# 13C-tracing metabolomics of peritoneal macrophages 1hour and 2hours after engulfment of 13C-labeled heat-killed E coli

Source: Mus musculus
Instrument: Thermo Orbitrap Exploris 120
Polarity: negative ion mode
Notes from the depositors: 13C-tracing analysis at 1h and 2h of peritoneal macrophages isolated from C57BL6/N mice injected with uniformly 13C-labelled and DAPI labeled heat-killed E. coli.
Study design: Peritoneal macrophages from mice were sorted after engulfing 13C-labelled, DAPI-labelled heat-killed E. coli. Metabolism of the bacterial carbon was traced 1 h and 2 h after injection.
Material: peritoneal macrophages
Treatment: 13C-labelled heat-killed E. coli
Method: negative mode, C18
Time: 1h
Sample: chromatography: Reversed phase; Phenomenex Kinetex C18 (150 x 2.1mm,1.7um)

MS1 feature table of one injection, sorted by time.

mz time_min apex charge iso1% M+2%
715.511 2.98 1.1e5 - - -
784.509 2.98 1.0e5 - - -
611.329 2.98 9.6e4 - - -
666.318 2.98 9.1e4 - - -
369.268 2.98 5.0e5 - - -
822.439 2.98 2.2e5 - - -
443.294 2.98 1.9e5 - - -
740.521 2.98 1.4e5 - - -
682.547 2.98 1.2e5 - - -
698.470 2.98 1.1e5 - - -
889.581 2.99 3.5e5 1 54 -
389.286 2.99 1.1e5 - - -
705.571 2.99 1.1e5 - - -
366.222 3.00 1.4e5 - - -
684.958 3.00 9.4e4 - - -
900.605 3.00 2.1e5 - - -
66.010 3.00 1.8e5 - - -
80.002 3.00 1.4e5 - - -
762.585 3.00 9.2e4 - - -
306.201 3.00 9.2e4 - - -
84.009 3.00 5.1e5 - - -
311.982 3.00 1.1e5 - - -
899.602 3.01 4.4e5 - - -
457.275 3.01 1.0e5 - - -
445.256 3.01 9.8e4 - - -
417.341 3.02 6.8e5 - - -
729.626 3.02 6.3e5 - - -
116.930 3.02 5.1e5 - - -
469.309 3.02 4.2e5 1 34 33
91.317 3.02 2.7e5 - - -
762.508 3.02 1.6e5 - - -
613.560 3.02 1.1e5 - - -
65.059 3.02 4.1e5 - - -
561.438 3.02 3.7e5 1 42 -
495.318 3.02 2.8e5 - - -
271.287 3.02 2.1e5 - - -
65.170 3.02 1.3e5 - - -
269.280 3.02 1.2e5 - - -
481.115 3.02 1.1e5 - - -
511.473 3.03 9.0e5 1 41 -
367.246 3.03 2.6e5 - - -
393.278 3.03 1.2e5 - - -
112.999 3.03 1.1e5 - - -
623.215 3.03 9.1e4 - - -
730.628 3.03 4.5e5 1 27 -
138.890 3.03 3.3e5 - - -
313.192 3.03 2.8e5 - - -
301.239 3.03 1.8e5 - - -
349.073 3.03 1.4e5 - - -
374.132 3.03 1.2e5 - - -
91.816 3.03 1.1e5 - - -
96.922 3.03 1.1e5 - - -
327.180 3.03 9.4e4 - - -
447.236 3.04 1.3e5 - - -
759.503 3.04 1.1e5 - - -
369.268 3.04 6.3e5 - - -
167.837 3.04 1.9e5 - - -
418.344 3.04 1.7e5 - - -
422.150 3.04 1.7e5 - - -
126.905 3.04 1.2e5 - - -
538.396 3.04 1.1e5 - - -
519.258 3.04 1.1e5 - - -
845.566 3.04 1.1e5 - - -
784.511 3.04 1.0e5 - - -
780.472 3.04 9.4e4 - - -
574.477 3.05 3.1e5 1 45 -
365.290 3.05 1.4e5 - - -
278.055 3.05 1.3e5 - - -
315.254 3.05 1.2e5 - - -
446.171 3.05 9.6e4 - - -
365.250 3.05 5.8e5 - - -
511.334 3.05 1.3e5 - - -
365.239 3.05 1.1e5 - - -
767.521 3.05 9.8e4 - - -
735.478 3.05 9.0e4 - - -
402.142 3.06 1.2e5 - - -
128.035 3.06 9.9e4 - - -
160.938 3.06 2.3e5 - - -
127.341 3.06 1.6e5 - - -
687.479 3.06 1.6e5 - - -
537.489 3.06 1.6e5 - - -
849.644 3.06 1.5e5 - - -
790.539 3.06 1.4e5 - - -
411.234 3.06 1.3e5 - - -
792.576 3.06 9.6e4 - - -
845.648 3.06 9.2e4 - - -
134.897 3.07 4.7e5 - - -
482.334 3.07 2.2e5 - - -
362.283 3.07 1.9e5 - - -
389.325 3.07 1.8e5 - - -
443.356 3.07 1.7e5 - - -
67.950 3.07 1.2e5 - - -
91.816 3.07 1.1e5 - - -
819.551 3.07 1.0e5 - - -
818.628 3.07 9.6e4 - - -
861.549 3.07 9.6e4 - - -
377.237 3.07 7.7e5 - - -
587.453 3.07 1.6e5 - - -
755.641 3.08 2.9e5 1 61 -
680.474 3.08 1.0e5 - - -
185.075 3.08 9.8e4 - - -
547.235 3.08 9.7e4 - - -
365.250 3.08 5.7e5 - - -
134.898 3.08 2.5e5 - - -
799.551 3.08 2.2e5 1 46 -
588.536 3.08 1.8e5 - - -
147.019 3.08 1.1e5 - - -
734.436 3.08 1.1e5 - - -
824.647 3.08 1.0e5 - - -
396.296 3.08 1.0e5 - - -
453.271 3.08 9.0e4 - - -
896.587 3.09 2.4e5 1 59 -
778.554 3.09 1.1e5 - - -
255.088 3.09 1.1e5 - - -
798.557 3.09 9.6e4 - - -
737.625 3.09 9.5e4 - - -
167.837 3.09 1.4e5 - - -
740.539 3.09 1.3e5 - - -
149.995 3.09 1.2e5 - - -
339.207 3.09 1.2e5 - - -
481.115 3.09 9.2e4 - - -
365.279 3.09 6.0e5 - - -
509.384 3.09 3.9e5 - - -
483.328 3.09 2.7e5 - - -
700.549 3.09 2.4e5 - - -
768.551 3.09 1.2e5 - - -
377.086 3.09 1.1e5 - - -
650.306 3.09 1.0e5 - - -
445.256 3.09 9.6e4 - - -
389.292 3.10 2.3e5 - - -
399.252 3.10 1.4e5 - - -
72.993 3.10 1.3e5 - - -
575.248 3.10 1.1e5 - - -
369.268 3.10 5.6e5 - - -
423.145 3.10 1.1e5 - - -
505.206 3.10 1.0e5 - - -
365.278 3.11 5.5e5 1 15 -
91.317 3.11 2.5e5 - - -
389.326 3.11 1.9e5 - - -
148.994 3.11 1.3e5 - - -
365.284 3.11 2.2e5 1 39 -
758.527 3.12 1.4e5 - - -
573.322 3.12 1.4e5 - - -
83.025 3.12 1.0e5 - - -
125.900 3.12 1.5e5 - - -
365.239 3.12 1.4e5 - - -
738.629 3.12 1.3e5 - - -
574.490 3.12 1.3e5 - - -
509.330 3.13 1.9e5 - - -
825.565 3.13 9.9e4 - - -
369.268 3.13 7.1e5 - - -
343.241 3.13 4.0e5 - - -
699.517 3.13 1.5e5 - - -
565.245 3.13 1.2e5 - - -
91.816 3.13 9.7e4 - - -
637.560 3.14 2.6e5 1 40 -
127.341 3.14 1.7e5 - - -
345.238 3.14 1.7e5 - - -
844.644 3.14 1.6e5 - - -
417.172 3.14 1.5e5 - - -
681.543 3.14 1.4e5 - - -
518.281 3.14 1.3e5 - - -
493.188 3.14 9.6e4 - - -
313.165 3.14 9.1e4 - - -
100.934 3.14 9.5e4 - - -
735.479 3.14 9.3e4 - - -
160.937 3.14 1.6e5 - - -
843.551 3.14 1.2e5 - - -
915.597 3.14 1.0e5 - - -
345.174 3.14 1.0e5 - - -
457.275 3.14 1.0e5 - - -
547.235 3.14 1.0e5 - - -
551.363 3.14 9.5e4 - - -
393.278 3.15 3.6e5 1 23 33
146.997 3.15 2.2e5 - - -
780.471 3.15 1.1e5 - - -
818.591 3.15 1.0e5 - - -
513.365 3.15 9.0e5 - - -
369.268 3.15 5.2e5 - - -
761.534 3.15 2.5e5 - - -
187.061 3.15 1.3e5 - - -
592.336 3.15 1.0e5 - - -
753.590 3.15 1.0e5 - - -
174.840 3.15 1.0e5 - - -
365.251 3.16 5.2e5 - - -
586.362 3.16 2.0e5 - - -
547.422 3.16 1.4e5 - - -
697.965 3.16 1.1e5 - - -
777.563 3.16 1.1e5 - - -
395.239 3.16 9.9e4 - - -
92.928 3.16 6.6e5 - - -
365.292 3.16 1.2e5 - - -
381.240 3.17 1.3e5 - - -
309.174 3.17 1.2e5 - - -
344.170 3.18 3.1e5 - - -
756.568 3.18 2.3e5 - - -
525.201 3.18 1.2e5 - - -
684.455 3.18 1.1e5 2 82 -
83.025 3.18 2.1e5 - - -
942.616 3.18 1.3e5 - - -
147.959 3.18 1.1e5 - - -
736.529 3.18 1.0e5 - - -
369.268 3.18 5.6e5 - - -
269.249 3.18 4.5e5 1 18 -
433.167 3.18 2.7e5 - - -
389.293 3.18 2.3e5 - - -
822.650 3.18 2.0e5 - - -
734.436 3.18 1.4e5 - - -
135.902 3.18 1.3e5 - - -
705.578 3.18 1.1e5 - - -
177.913 3.19 5.2e5 - - -
759.578 3.19 3.9e5 - - -
505.206 3.19 1.1e5 - - -
337.019 3.19 1.1e5 - - -
682.547 3.19 1.0e5 - - -
398.258 3.19 9.9e4 - - -
513.356 3.19 9.9e5 1 41 12
645.130 3.19 9.8e4 - - -
734.498 3.19 9.7e4 - - -
132.900 3.20 9.8e5 - - -
342.173 3.20 6.5e5 - - -
273.075 3.20 3.0e5 - - -
941.612 3.20 2.1e5 - - -
603.352 3.20 1.9e5 - - -
523.341 3.20 1.1e5 - - -
348.094 3.20 1.1e5 - - -
407.061 3.20 1.0e5 - - -
798.557 3.20 1.0e5 - - -
629.368 3.20 1.7e5 - - -
402.143 3.20 1.5e5 - - -
423.145 3.20 1.4e5 - - -
389.327 3.21 1.7e5 - - -
791.543 3.21 9.6e4 - - -
735.619 3.21 9.5e4 - - -
421.148 3.21 8.8e5 - - -
278.050 3.21 2.2e5 - - -
435.164 3.21 1.7e5 - - -
127.341 3.21 1.4e5 - - -
538.396 3.21 1.3e5 - - -
687.981 3.21 1.2e5 - - -
850.647 3.21 1.0e5 - - -
276.058 3.22 3.7e5 - - -
349.091 3.22 3.7e5 - - -
731.436 3.22 3.6e5 - - -
134.897 3.22 3.3e5 - - -
698.513 3.22 2.8e5 - - -
65.260 3.22 2.1e5 - - -
179.910 3.22 2.0e5 - - -
825.565 3.22 1.4e5 1 55 -
458.261 3.22 1.1e5 - - -
799.552 3.22 1.1e5 - - -
169.834 3.22 1.1e5 - - -
185.075 3.22 9.7e4 - - -
613.560 3.22 9.7e4 - - -
151.874 3.22 9.2e4 - - -
745.558 3.22 9.1e4 - - -
752.553 3.22 2.4e5 - - -
377.086 3.22 1.1e5 - - -
754.561 3.22 9.0e4 - - -
333.280 3.23 1.3e5 - - -
65.015 3.23 9.8e4 - - -
92.928 3.23 6.7e5 - - -
134.891 3.23 1.7e5 - - -
680.474 3.23 1.2e5 - - -
116.926 3.24 2.9e5 - - -
365.285 3.24 1.9e5 - - -
187.098 3.24 1.2e5 - - -
521.219 3.24 9.3e4 - - -
347.094 3.24 6.1e5 - - -
479.118 3.24 2.4e5 - - -
154.869 3.24 2.3e5 - - -
710.471 3.24 1.5e5 - - -
575.248 3.24 1.2e5 - - -
383.257 3.24 1.1e5 - - -
389.292 3.25 2.3e5 - - -
712.486 3.25 1.4e5 - - -
481.115 3.25 1.4e5 - - -
422.150 3.25 1.4e5 - - -
349.073 3.25 1.1e5 - - -
180.034 3.25 1.1e5 - - -
844.607 3.25 9.9e4 - - -
458.260 3.25 9.7e4 - - -
669.298 3.26 2.0e5 - - -
128.035 3.26 1.1e5 - - -
417.322 3.26 2.9e5 - - -
91.317 3.26 2.3e5 - - -
367.250 3.26 1.3e5 - - -
365.280 3.27 4.7e5 - - -
509.386 3.27 3.3e5 - - -
420.153 3.27 3.1e5 - - -
660.381 3.27 2.4e5 - - -
699.479 3.27 1.2e5 2 87 -
782.604 3.27 1.2e5 - - -
269.249 3.27 9.9e5 1 20 -
599.544 3.27 2.2e5 - - -
365.237 3.27 1.3e5 - - -
91.816 3.27 1.1e5 - - -
481.331 3.27 6.1e5 - - -
739.512 3.27 5.1e5 - - -
558.333 3.27 2.5e5 - - -
648.309 3.27 1.9e5 - - -
127.341 3.27 1.7e5 - - -
600.547 3.27 1.5e5 - - -
755.564 3.27 1.4e5 - - -
784.611 3.27 1.3e5 - - -
565.245 3.27 1.1e5 - - -
530.301 3.27 1.1e5 - - -
493.188 3.27 1.0e5 - - -
255.088 3.27 1.0e5 - - -
732.439 3.28 2.0e5 - - -
766.516 3.28 1.9e5 1 42 -
710.973 3.28 1.5e5 - - -
714.508 3.28 1.5e5 - - -
760.582 3.28 1.4e5 - - -
97.328 3.28 1.1e5 - - -
734.436 3.28 9.3e4 - - -
791.403 3.29 1.1e5 - - -
185.075 3.29 1.0e5 - - -
92.928 3.29 7.5e5 - - -
601.355 3.29 3.9e5 - - -
91.317 3.29 2.2e5 - - -
845.566 3.29 1.4e5 - - -
266.151 3.29 1.4e5 - - -
471.274 3.29 1.0e5 - - -
690.508 3.29 9.5e4 - - -
348.093 3.29 9.1e4 - - -
738.508 3.30 9.4e5 - - -
681.553 3.30 2.8e5 - - -
419.293 3.30 2.7e5 - - -
687.479 3.30 1.8e5 - - -
714.427 3.30 1.1e5 - - -
401.141 3.30 7.9e5 - - -
276.054 3.30 4.4e5 1 18 -
365.279 3.30 3.8e5 - - -
757.572 3.30 2.3e5 - - -
649.303 3.30 2.0e5 - - -
697.463 3.30 1.4e5 - - -
96.922 3.30 1.1e5 - - -
551.363 3.30 1.0e5 - - -
240.081 3.30 1.0e5 - - -
335.021 3.31 1.9e5 - - -
127.341 3.31 1.6e5 - - -
539.390 3.31 1.4e5 - - -
160.868 3.31 1.4e5 - - -
699.478 3.31 1.3e5 - - -
573.322 3.31 1.2e5 - - -
481.115 3.31 1.1e5 - - -
369.268 3.31 5.2e5 - - -
526.378 3.31 1.6e5 - - -
240.077 3.31 1.4e5 - - -
392.317 3.31 1.3e5 - - -
844.644 3.31 9.5e4 - - -
365.279 3.32 4.2e5 - - -
783.501 3.32 1.4e5 - - -
719.633 3.32 1.4e5 - - -
178.067 3.32 1.2e5 - - -
505.206 3.32 1.1e5 - - -
411.288 3.32 1.1e5 - - -
365.250 3.32 4.2e5 - - -
295.264 3.32 2.5e5 - - -
687.981 3.32 1.6e5 - - -
717.626 3.32 1.0e5 - - -
740.518 3.33 1.8e5 - - -
712.486 3.33 1.5e5 - - -
711.477 3.33 1.4e5 - - -
721.640 3.33 1.3e5 - - -
583.399 3.33 1.3e5 - - -
248.582 3.33 1.2e5 - - -
185.075 3.33 1.2e5 - - -
97.328 3.33 1.1e5 - - -
174.887 3.33 1.1e5 - - -
515.362 3.33 9.6e4 - - -
92.928 3.33 7.8e5 - - -
315.254 3.33 1.3e5 - - -
453.271 3.33 1.3e5 - - -
650.520 3.33 1.2e5 - - -
306.197 3.33 1.1e5 - - -
359.296 3.34 3.7e5 1 31 -
389.292 3.34 2.6e5 - - -
367.246 3.34 2.5e5 - - -
397.269 3.34 1.3e5 - - -
309.174 3.34 1.1e5 - - -
560.330 3.34 1.1e5 - - -
734.498 3.34 9.3e4 - - -
611.329 3.34 1.1e5 - - -
134.898 3.35 2.7e5 - - -
509.330 3.35 1.8e5 - - -
846.560 3.35 1.2e5 - - -
762.529 3.35 9.3e4 - - -
745.558 3.35 9.0e4 - - -
449.294 3.36 2.1e5 - - -
779.577 3.36 1.5e5 - - -
822.560 3.36 1.4e5 - - -
785.515 3.36 1.1e5 - - -
493.188 3.36 1.1e5 - - -
724.484 3.36 9.7e4 - - -
539.326 3.36 9.0e4 - - -
389.325 3.36 2.0e5 - - -
96.922 3.36 1.7e5 - - -
791.543 3.36 1.3e5 - - -
